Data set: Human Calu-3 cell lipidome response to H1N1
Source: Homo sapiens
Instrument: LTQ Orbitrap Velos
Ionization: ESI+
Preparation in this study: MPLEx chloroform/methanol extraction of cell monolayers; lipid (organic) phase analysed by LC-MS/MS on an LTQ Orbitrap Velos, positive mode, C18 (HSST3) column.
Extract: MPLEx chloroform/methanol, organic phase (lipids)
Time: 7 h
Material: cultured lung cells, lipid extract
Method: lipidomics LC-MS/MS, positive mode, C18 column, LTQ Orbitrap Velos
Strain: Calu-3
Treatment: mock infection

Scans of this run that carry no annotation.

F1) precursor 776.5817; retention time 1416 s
[
184.0576: 6622
371.3067: 1090
482.3420: 871
502.4310: 653
587.4555: 816
591.5529: 10000
593.4702: 858
625.1141: 1021
676.2408: 1867
678.4534: 2237
679.5177: 656
691.5675: 1968
717.8433: 1410
720.5001: 1005
733.7577: 1530
743.7789: 2096
758.6108: 7358
759.4628: 1991
]

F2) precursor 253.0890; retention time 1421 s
[
59.0827: 1926
99.1211: 498
110.9805: 367
115.0978: 386
141.0540: 677
169.0163: 960
175.0663: 1439
177.0025: 2158
191.1808: 385
192.9641: 5264
195.0521: 7046
197.1569: 1005
207.1801: 840
210.9789: 9087
212.0330: 356
217.2492: 1417
235.1391: 10000
236.1143: 676
]

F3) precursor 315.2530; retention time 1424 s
[
99.0858: 1923
100.9743: 4968
117.0203: 4062
185.1767: 642
187.0509: 4761
193.0996: 1199
195.1223: 1848
199.1595: 10000
213.0888: 1055
217.1096: 2281
241.2283: 1205
255.2033: 806
259.1339: 1788
269.1688: 3132
271.1625: 1334
273.2465: 666
287.1779: 1664
297.0800: 3337
]

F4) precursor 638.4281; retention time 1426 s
[
110.1385: 312
184.0734: 1801
241.1114: 326
277.2491: 335
284.1855: 1727
301.2101: 534
311.2937: 1477
380.3151: 1279
394.0862: 758
395.0918: 698
444.8340: 312
470.0968: 325
526.1782: 1072
527.1861: 3694
582.2463: 2126
583.2480: 10000
]

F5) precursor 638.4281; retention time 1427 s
[
284.2696: 401
311.2832: 659
380.3095: 555
383.2614: 321
581.6669: 551
582.3442: 2125
583.2950: 10000
621.5493: 476
]

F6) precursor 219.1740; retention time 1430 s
[
107.0888: 650
109.1204: 1421
135.1349: 1484
145.1092: 10000
163.0511: 4064
173.0901: 1831
175.1158: 1275
177.1730: 2750
178.0830: 1151
187.0559: 926
191.1903: 1209
201.1357: 8094
203.0719: 6246
]

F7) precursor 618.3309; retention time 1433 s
[
184.0736: 2113
219.9665: 546
298.2220: 666
319.1687: 1582
618.3293: 10000
]

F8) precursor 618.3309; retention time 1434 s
[
193.0398: 2520
198.0194: 1991
302.2208: 3062
306.1415: 4978
307.1843: 5022
356.2491: 3099
416.7224: 2190
448.4895: 940
499.4890: 993
520.5994: 1697
544.4052: 2847
555.6046: 3007
576.2561: 1739
589.3962: 1187
600.5160: 10000
601.4698: 5256
]

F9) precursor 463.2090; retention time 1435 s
[
207.9750: 345
208.9836: 394
222.9766: 305
223.9781: 1515
224.9787: 10000
459.1773: 655
461.1930: 2305
463.2087: 4460
]

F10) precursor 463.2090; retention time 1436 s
[
343.0160: 352
403.4366: 729
405.1624: 615
417.3433: 353
443.0541: 1008
444.3322: 871
445.3341: 2392
454.5394: 308
459.1815: 430
460.2093: 2622
461.1544: 10000
]

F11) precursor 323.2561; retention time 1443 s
[
149.1763: 1015
208.8351: 912
210.9556: 5366
212.9604: 1680
219.1332: 854
245.1554: 1786
251.2810: 1684
257.1622: 1670
263.3194: 1913
266.2780: 1023
268.1714: 1857
281.0804: 1785
281.8977: 1406
291.1137: 2243
295.1585: 2726
305.2004: 10000
306.2440: 5164
321.2551: 5003
]

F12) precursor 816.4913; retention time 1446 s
[
183.9456: 5124
185.0916: 494
435.4181: 760
516.0222: 604
560.3276: 553
576.2444: 725
631.6805: 566
685.6110: 486
704.5815: 613
718.5870: 544
733.5499: 487
740.8951: 809
757.6421: 10000
772.7070: 538
780.6459: 735
784.7822: 1288
798.5387: 9683
799.3663: 803
]

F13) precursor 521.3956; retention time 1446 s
[
117.0698: 314
163.0609: 599
221.9927: 611
222.9765: 2214
223.9779: 2173
247.9714: 411
264.0201: 673
265.0204: 10000
346.9739: 464
417.0337: 712
460.1923: 1078
461.2065: 1116
462.2076: 3210
521.3895: 348
]

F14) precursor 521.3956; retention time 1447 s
[
163.0062: 1997
265.0350: 2661
283.0755: 786
297.0052: 581
299.0776: 1165
321.3321: 518
327.2545: 632
380.0256: 521
395.3172: 581
415.0167: 763
416.8902: 10000
459.3906: 1022
461.2106: 7720
462.2844: 5996
463.3333: 1911
464.4241: 514
503.4434: 3825
504.3566: 1700
]

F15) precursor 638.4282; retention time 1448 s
[
184.0730: 1772
337.0201: 707
347.9689: 320
354.1956: 490
393.0853: 1342
394.0878: 915
456.1724: 324
481.4344: 393
525.1781: 883
526.1823: 3440
562.7524: 311
581.2423: 1065
582.2443: 10000
598.0674: 307
]

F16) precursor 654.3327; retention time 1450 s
[
283.2737: 830
296.3465: 528
301.2303: 759
386.1287: 668
398.2780: 856
467.4133: 575
481.4286: 546
509.0204: 558
523.2969: 1066
550.1094: 785
552.3428: 711
596.5775: 10000
597.2670: 1328
598.3615: 600
624.7639: 617
627.2957: 537
635.6795: 1636
636.5294: 3120
]

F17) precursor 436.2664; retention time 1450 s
[
122.9801: 847
123.9755: 304
138.9990: 3699
140.9909: 1299
162.0086: 357
164.0068: 8994
165.0020: 2581
178.0273: 415
180.0255: 10000
181.0333: 4922
]

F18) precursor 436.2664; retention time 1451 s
[
138.9197: 1638
163.8964: 3342
178.9910: 528
179.9354: 10000
180.9579: 790
322.9015: 627
324.8814: 760
376.3754: 312
377.2665: 426
378.3537: 373
418.2124: 857
]

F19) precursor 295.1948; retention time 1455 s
[
111.1381: 577
167.1810: 535
175.2124: 853
203.2098: 555
207.2002: 605
209.1504: 671
217.1009: 1093
218.0287: 427
231.0558: 619
235.1464: 1840
237.1987: 619
239.1740: 882
249.2676: 715
251.2107: 884
259.2815: 1658
263.3008: 1065
267.2092: 775
277.1537: 10000
]

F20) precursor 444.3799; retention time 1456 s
[
262.9811: 794
301.3551: 1151
311.2813: 1671
324.3833: 2729
325.2204: 1769
340.0171: 1603
341.0567: 836
359.1324: 674
363.4115: 767
365.2537: 670
366.3816: 886
375.3683: 698
384.3091: 1929
386.3676: 1588
400.1037: 931
426.3165: 10000
427.3721: 925
428.2409: 1143
]

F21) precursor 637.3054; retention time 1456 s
[
184.0730: 1177
393.0860: 739
525.1794: 2661
581.2422: 10000
637.3044: 2357
]

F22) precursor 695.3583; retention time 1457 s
[
159.9508: 1055
184.0730: 10000
304.0152: 1191
386.1546: 1091
388.1560: 1146
391.2022: 942
438.2191: 1743
442.5052: 938
451.4254: 1058
495.3669: 900
503.2803: 866
505.3499: 1406
506.3530: 4509
524.5118: 936
653.4661: 986
]

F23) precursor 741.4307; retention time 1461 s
[
146.9816: 2578
171.1377: 10000
172.1406: 945
184.0735: 4934
219.1742: 2732
220.1771: 2556
227.2001: 9014
228.2041: 1552
301.2105: 1345
381.4540: 882
416.4209: 760
455.0861: 768
475.8474: 837
477.2281: 1285
557.4863: 770
643.5171: 781
681.4633: 947
741.4335: 2773
]

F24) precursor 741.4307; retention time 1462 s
[
171.0975: 385
227.2634: 656
457.2459: 217
485.1515: 251
522.3087: 367
643.6847: 361
656.5504: 191
659.3207: 270
681.5952: 1399
682.5649: 1018
685.3875: 201
695.9399: 222
697.3156: 296
705.4641: 332
723.3250: 852
724.2905: 482
732.1184: 189
741.4211: 10000
]

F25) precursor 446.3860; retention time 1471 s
[
255.2386: 983
288.3100: 931
289.2643: 1125
297.3407: 956
335.1878: 1093
361.2058: 966
383.2607: 1127
385.2307: 1415
386.2057: 1482
391.3008: 2043
400.4252: 1008
403.0406: 1146
411.3133: 1276
412.4456: 1028
423.8857: 1155
428.3881: 7363
429.2231: 9570
430.0971: 10000
]

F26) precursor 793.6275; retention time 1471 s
[
117.8942: 668
123.1291: 624
146.9845: 688
184.0729: 10000
185.0772: 1078
376.6630: 657
446.1406: 575
561.3790: 632
598.9985: 624
695.5046: 1869
712.5726: 534
728.0942: 544
]

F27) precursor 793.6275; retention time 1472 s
[
184.0446: 1825
378.8550: 1444
511.2733: 1300
537.0568: 1278
607.8133: 1217
652.5700: 1464
670.5052: 1440
694.5011: 1895
695.5469: 10000
715.4464: 1806
727.9714: 1396
733.6479: 1845
734.4752: 4911
735.9978: 1560
749.6550: 1793
775.5387: 4323
776.4561: 2354
778.3837: 1469
]

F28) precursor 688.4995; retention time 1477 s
[
183.9982: 2241
349.2779: 1466
353.1149: 1293
431.1069: 1442
432.0889: 2146
433.1725: 3491
503.3254: 1761
590.4489: 1454
595.4841: 1450
603.1965: 2208
625.2314: 1141
629.2820: 3635
630.3884: 1398
633.3621: 3950
653.3471: 2900
669.8854: 3118
670.5776: 4177
671.4995: 10000
]

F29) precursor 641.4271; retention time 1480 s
[
311.3755: 1293
370.9231: 1795
417.3376: 1333
454.4112: 1318
483.4753: 1118
525.2662: 1692
535.4871: 1224
543.3513: 3354
545.2485: 1417
556.1035: 3654
567.2444: 1220
579.3242: 1134
581.4299: 1756
585.3158: 10000
605.3322: 1714
623.4443: 7785
624.1331: 1829
639.3415: 1486
]

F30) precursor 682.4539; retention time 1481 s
[
184.2236: 2582
463.3903: 1817
491.4698: 1775
542.2998: 2122
550.5698: 1954
561.7267: 2112
596.5757: 2500
622.3654: 4951
623.4349: 6342
624.4431: 4634
626.1378: 4069
626.7811: 1846
637.4764: 3131
638.3256: 2703
646.2724: 2820
659.8680: 3350
664.5350: 10000
665.5610: 5763
]

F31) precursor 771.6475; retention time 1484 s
[
184.0942: 3695
185.1022: 983
508.5186: 958
553.2773: 1778
554.3732: 1042
564.7858: 1757
577.1025: 1766
599.4818: 934
669.3461: 1807
711.5669: 6080
712.6459: 10000
713.5319: 2237
726.5336: 1542
727.5452: 868
735.5234: 1736
739.4608: 885
753.6442: 5271
754.5332: 2535
]

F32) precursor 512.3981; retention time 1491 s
[
104.1070: 10000
105.1103: 3679
106.1107: 493
124.9997: 337
184.0729: 1610
185.0767: 804
186.0773: 478
512.3970: 6118
]

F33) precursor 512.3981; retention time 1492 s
[
104.0931: 1004
105.1290: 5018
184.0245: 1497
185.1120: 954
327.2281: 2809
400.1436: 1798
424.2824: 1060
427.3293: 899
435.1788: 798
450.3433: 2963
451.3132: 10000
452.3446: 4910
453.2891: 1243
454.2730: 1511
467.5688: 761
476.5028: 1177
494.4475: 8031
495.3868: 7186
]

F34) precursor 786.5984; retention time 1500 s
[
184.0158: 10000
503.2117: 591
505.3260: 397
568.3724: 331
596.6263: 362
643.4778: 957
644.6202: 490
689.6644: 343
698.7535: 314
699.5532: 2101
726.8346: 464
727.6381: 832
728.4586: 487
730.1771: 682
743.9661: 656
750.8043: 419
768.4950: 2197
769.5867: 1071
]

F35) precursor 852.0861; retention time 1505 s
[
184.0529: 866
533.1890: 1146
569.4502: 843
645.0846: 927
667.6658: 1558
749.5148: 1667
753.6010: 2878
754.7209: 1669
764.4501: 804
765.5208: 1498
791.6102: 1101
792.7024: 2869
793.6226: 8511
794.3293: 1349
809.5291: 1532
817.3757: 1012
833.7771: 1792
834.8679: 10000
]

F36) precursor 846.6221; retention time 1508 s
[
183.9645: 997
392.2598: 858
564.6838: 847
609.4222: 735
661.6827: 10000
696.5189: 858
748.6510: 1085
759.0195: 1236
759.6854: 1069
761.3169: 1212
787.7129: 1530
788.6693: 1095
802.7208: 1735
803.4878: 1052
810.8313: 2064
815.1467: 724
828.5856: 6892
829.4108: 2220
]

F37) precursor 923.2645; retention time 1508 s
[
477.0652: 3167
493.0963: 10000
511.1062: 944
923.2628: 4146
]

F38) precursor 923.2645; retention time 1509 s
[
477.0616: 1411
493.0767: 10000
494.0108: 461
]

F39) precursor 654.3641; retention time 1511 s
[
431.2294: 681
451.4027: 1394
511.3565: 558
532.5417: 807
568.7426: 930
571.1470: 748
583.4075: 536
593.3218: 1175
594.4002: 576
596.3029: 904
597.4965: 1527
598.2703: 7805
599.2933: 631
612.3807: 563
622.1663: 871
627.2012: 4813
636.4787: 1493
637.4327: 10000
]

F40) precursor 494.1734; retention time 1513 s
[
104.1070: 651
184.0729: 1055
193.1791: 425
280.7295: 602
285.9173: 423
292.2903: 436
317.0529: 530
335.0298: 520
352.9647: 453
361.1472: 443
398.0078: 493
403.8395: 496
477.0685: 620
478.0677: 8318
479.0625: 10000
]

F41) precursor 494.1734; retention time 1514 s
[
184.1002: 709
263.2945: 378
340.2107: 359
382.7909: 397
408.9808: 492
433.4220: 1305
434.3887: 771
435.8914: 1410
438.1463: 361
450.2931: 1209
457.4610: 972
467.3708: 1363
475.4196: 10000
476.3923: 3343
477.3792: 406
478.2068: 1649
479.2539: 721
482.3697: 1084
]

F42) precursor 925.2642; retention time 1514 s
[
439.0320: 305
478.0679: 396
479.0629: 3628
493.0959: 730
494.0998: 1056
495.0941: 10000
513.1049: 935
925.2618: 4292
]

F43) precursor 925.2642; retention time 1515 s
[
479.0898: 1541
493.1127: 1659
494.1169: 2330
495.1141: 10000
496.0988: 456
]

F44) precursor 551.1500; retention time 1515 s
[
120.9822: 1986
138.9927: 5562
148.9882: 746
184.0730: 1371
224.9738: 393
299.0218: 1148
304.9389: 580
359.0802: 364
373.1098: 525
383.0836: 453
415.1116: 461
415.1414: 510
429.1264: 337
437.0331: 936
477.0648: 10000
493.0960: 9453
511.1056: 1357
551.1489: 4656
]

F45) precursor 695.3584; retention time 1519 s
[
184.0722: 6026
307.2414: 3339
383.2312: 2613
394.2570: 2194
416.4024: 2088
438.3702: 5270
532.4510: 4043
533.5986: 3300
587.3170: 2110
597.5638: 3184
610.2723: 2092
619.4055: 2669
636.9490: 6718
637.6047: 10000
663.5223: 2162
676.6998: 3286
677.4393: 3023
685.9733: 3433
]

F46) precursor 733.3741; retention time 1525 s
[
183.9797: 10000
496.4479: 473
547.3278: 433
581.6812: 331
672.6705: 399
673.4994: 599
675.1396: 511
676.6184: 408
688.5333: 546
689.5227: 480
700.5332: 405
714.6373: 1073
715.6465: 1710
]

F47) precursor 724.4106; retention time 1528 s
[
184.0244: 2197
327.1766: 1499
467.3605: 2310
532.3326: 1483
600.6693: 2087
622.3226: 1596
625.5432: 9126
626.6105: 6880
638.9112: 2225
639.8918: 1795
644.3917: 2189
661.4634: 1824
664.3806: 2228
665.5509: 1572
666.6003: 10000
696.3932: 1445
706.5098: 7495
715.0115: 1877
]

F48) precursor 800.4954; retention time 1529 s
[
184.0077: 10000
367.3781: 676
478.2464: 577
560.6334: 532
593.7426: 1440
615.5642: 556
617.5217: 941
644.4436: 762
714.9929: 1514
715.6403: 735
724.2234: 835
740.2488: 1770
741.5193: 1925
742.5726: 1208
757.1234: 898
768.5702: 1321
782.4924: 8857
783.3995: 1560
]

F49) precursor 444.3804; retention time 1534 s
[
188.2343: 998
251.0932: 473
285.2480: 368
309.1931: 368
311.2132: 10000
312.3017: 641
318.3493: 367
329.8447: 349
341.0919: 1794
373.2015: 331
385.3287: 478
387.0493: 512
388.2722: 908
400.3231: 439
414.6999: 547
426.3593: 1697
427.2657: 982
429.0797: 1224
]

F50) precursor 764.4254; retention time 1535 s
[
285.0914: 618
328.0726: 1431
546.3121: 10000
547.2831: 1018
579.6873: 375
666.5847: 432
708.4048: 403
736.4720: 2600
737.5511: 539
746.6528: 479
]

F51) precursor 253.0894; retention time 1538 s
[
123.1056: 476
131.1621: 307
147.1358: 605
155.1458: 491
169.1555: 722
171.0840: 386
175.0788: 1821
176.9472: 2047
193.0241: 4336
195.0349: 5908
197.1508: 769
207.2363: 1593
211.1115: 6519
218.0597: 539
225.1987: 1306
235.1721: 10000
]

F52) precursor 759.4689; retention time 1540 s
[
183.9853: 3540
184.9631: 447
217.0553: 1147
219.0775: 2177
468.1541: 2747
504.0698: 346
523.6820: 386
524.2888: 10000
574.2698: 300
605.6063: 654
628.7935: 418
630.2316: 7866
630.8766: 305
686.2511: 2352
699.3175: 345
741.5658: 536
742.4962: 857
]

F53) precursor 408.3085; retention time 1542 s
[
184.0059: 2360
220.1501: 4473
221.1019: 10000
222.0761: 3426
249.1686: 3033
250.1808: 7195
266.1242: 9694
273.2977: 3933
288.2803: 3528
293.0957: 2861
305.1508: 5551
323.1068: 2294
334.3112: 2641
351.1340: 2280
362.4355: 9366
367.2144: 6980
390.2878: 8436
391.3091: 9651
]

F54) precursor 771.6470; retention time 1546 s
[
184.0582: 5248
185.1105: 770
467.3796: 670
564.7483: 763
587.0366: 591
606.6374: 595
659.2603: 972
669.3829: 794
679.1505: 811
711.6295: 1092
712.7118: 10000
715.4978: 827
725.8066: 908
736.7815: 868
738.4293: 642
753.6721: 1937
754.6726: 2653
755.3539: 708
]

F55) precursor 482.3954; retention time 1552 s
[
227.1209: 1400
283.1173: 1262
329.2070: 2042
341.3200: 1188
397.1598: 801
422.2889: 1094
424.3601: 883
425.2175: 649
426.2639: 564
436.2815: 793
437.5288: 1105
446.1736: 925
447.1598: 840
452.8618: 950
459.2794: 669
464.2374: 6202
465.3152: 10000
473.8634: 848
]

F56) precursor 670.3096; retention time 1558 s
[
183.9135: 1105
352.1808: 963
396.2229: 1102
558.4639: 1026
559.4605: 969
566.1732: 1280
571.6452: 929
585.0508: 2515
611.5596: 1195
612.2755: 1125
613.3820: 2279
614.2863: 10000
627.4048: 1598
635.4263: 957
651.8461: 4464
652.7158: 4040
653.4362: 4386
661.6379: 967
]

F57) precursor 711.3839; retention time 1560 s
[
184.0730: 1315
219.1744: 819
369.1820: 10000
447.1692: 2876
597.2766: 308
621.3091: 435
653.3339: 573
]

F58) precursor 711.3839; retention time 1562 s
[
369.2479: 891
447.1172: 358
613.5793: 334
651.4646: 585
652.5409: 806
653.3561: 10000
693.0087: 530
693.6731: 657
]

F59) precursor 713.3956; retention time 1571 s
[
135.0800: 755
184.0728: 10000
185.0749: 638
191.1426: 8813
219.1741: 1102
240.1404: 389
308.9272: 388
311.2875: 443
321.1861: 957
323.2022: 665
369.1818: 1904
370.1861: 3767
371.1870: 1938
377.2447: 491
394.1978: 1015
447.1703: 649
448.1718: 447
540.3088: 385
]

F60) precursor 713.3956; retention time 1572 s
[
184.0284: 1513
325.1625: 1103
500.2955: 1318
552.4700: 1136
583.7620: 1225
584.4485: 1390
608.5714: 1880
615.7201: 1974
628.2234: 1073
653.7158: 3368
654.5083: 4635
655.4229: 10000
657.3710: 1243
685.4695: 1401
691.4688: 1357
695.3910: 3596
696.4237: 7766
697.6820: 1252
]

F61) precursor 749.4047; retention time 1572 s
[
97.0760: 1757
184.0730: 10000
185.0766: 1147
]

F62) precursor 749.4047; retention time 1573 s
[
183.9857: 10000
185.0511: 1592
562.8773: 437
590.7464: 307
651.6016: 318
664.1492: 553
688.7186: 390
689.6442: 322
691.2740: 573
705.3287: 443
706.6930: 342
730.6146: 787
731.4725: 1573
]

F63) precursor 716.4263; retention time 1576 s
[
151.0228: 724
183.9939: 761
191.1373: 692
207.0419: 5164
285.1129: 865
410.1321: 10000
508.3110: 1284
509.1566: 2167
510.1494: 3565
511.0894: 1298
548.1704: 4984
604.3294: 2420
642.4634: 518
656.3331: 697
657.3156: 2159
660.4288: 4157
698.4369: 1248
699.4258: 1203
]

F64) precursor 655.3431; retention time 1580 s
[
117.0697: 1090
181.0262: 4158
223.1116: 965
276.0370: 648
283.1094: 847
313.1197: 3162
369.1820: 9766
370.1856: 9292
371.1885: 8135
447.1726: 914
448.1713: 2271
449.1744: 3401
487.1283: 710
543.1910: 10000
599.2521: 9155
623.3207: 924
638.3079: 1439
655.3387: 4309
]

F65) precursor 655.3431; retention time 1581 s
[
370.2209: 443
448.1391: 706
449.2000: 920
543.2437: 1338
569.8995: 395
597.1611: 417
599.2447: 10000
600.1233: 417
637.4947: 443
]

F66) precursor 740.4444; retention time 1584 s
[
135.0802: 840
146.9817: 1750
184.0730: 7535
191.1428: 2793
192.1457: 1248
213.1247: 9281
214.1279: 4779
304.0901: 1036
369.1828: 963
447.1660: 424
522.2601: 521
535.5160: 334
548.2714: 4478
549.2757: 10000
550.2784: 3857
681.4776: 374
]

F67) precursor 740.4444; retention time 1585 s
[
213.2706: 629
522.2032: 1428
548.2737: 3521
549.3445: 8026
550.3748: 3174
557.6345: 740
653.3254: 2865
662.5247: 559
680.5101: 592
681.4901: 10000
682.4908: 1270
683.4126: 720
696.6824: 988
699.1881: 508
704.3540: 785
722.5762: 1483
723.6429: 516
724.8611: 575
]

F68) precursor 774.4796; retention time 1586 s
[
184.0053: 10000
186.1161: 314
671.3690: 381
716.4266: 791
731.4486: 642
756.6780: 1884
757.6642: 457
]

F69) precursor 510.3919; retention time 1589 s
[
104.0498: 4724
184.0653: 662
240.1148: 263
327.3522: 279
351.9363: 276
369.3996: 1580
392.3180: 363
433.3833: 409
447.3252: 243
449.2335: 813
450.4651: 739
451.3746: 782
452.0953: 1688
468.3417: 531
492.3620: 4353
493.4062: 3750
502.0133: 493
510.3957: 10000
]

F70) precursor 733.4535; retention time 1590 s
[
184.0158: 10000
185.0343: 804
449.2631: 357
489.2108: 422
490.9601: 368
545.3307: 376
560.0510: 322
604.3367: 555
635.4386: 553
648.0054: 481
660.4354: 695
673.3962: 480
675.6334: 479
690.3910: 340
701.2119: 1164
714.9448: 671
715.7230: 1818
716.4937: 356
]

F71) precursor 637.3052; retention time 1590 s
[
147.1167: 1571
184.0729: 3984
185.0768: 515
239.0461: 989
295.1089: 448
337.0231: 6167
353.1874: 388
393.0854: 7773
449.1490: 380
469.1170: 2316
525.1790: 8647
581.2411: 10000
637.3042: 2839
]

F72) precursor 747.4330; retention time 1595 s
[
183.9964: 10000
184.9937: 397
687.5259: 455
728.6854: 390
729.5269: 701
730.5671: 348
]

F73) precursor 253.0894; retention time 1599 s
[
59.0464: 1007
111.1266: 545
125.0845: 467
165.1709: 458
169.0826: 538
174.9828: 1202
179.1807: 680
181.1065: 436
183.1697: 361
192.9718: 3015
194.0776: 630
194.9873: 3848
197.1956: 1345
210.9594: 7031
217.2161: 681
234.2473: 331
235.2166: 10000
236.1385: 705
]

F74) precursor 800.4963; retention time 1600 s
[
184.0069: 10000
455.1215: 1299
484.1639: 2998
508.5694: 1375
593.4907: 2115
617.4417: 2034
688.5397: 1553
700.7028: 1365
715.7122: 2619
740.5524: 2373
741.5718: 8339
742.4070: 2127
757.4622: 3942
764.6501: 1944
770.8159: 1961
782.4335: 9084
783.6035: 4081
791.7673: 3552
]
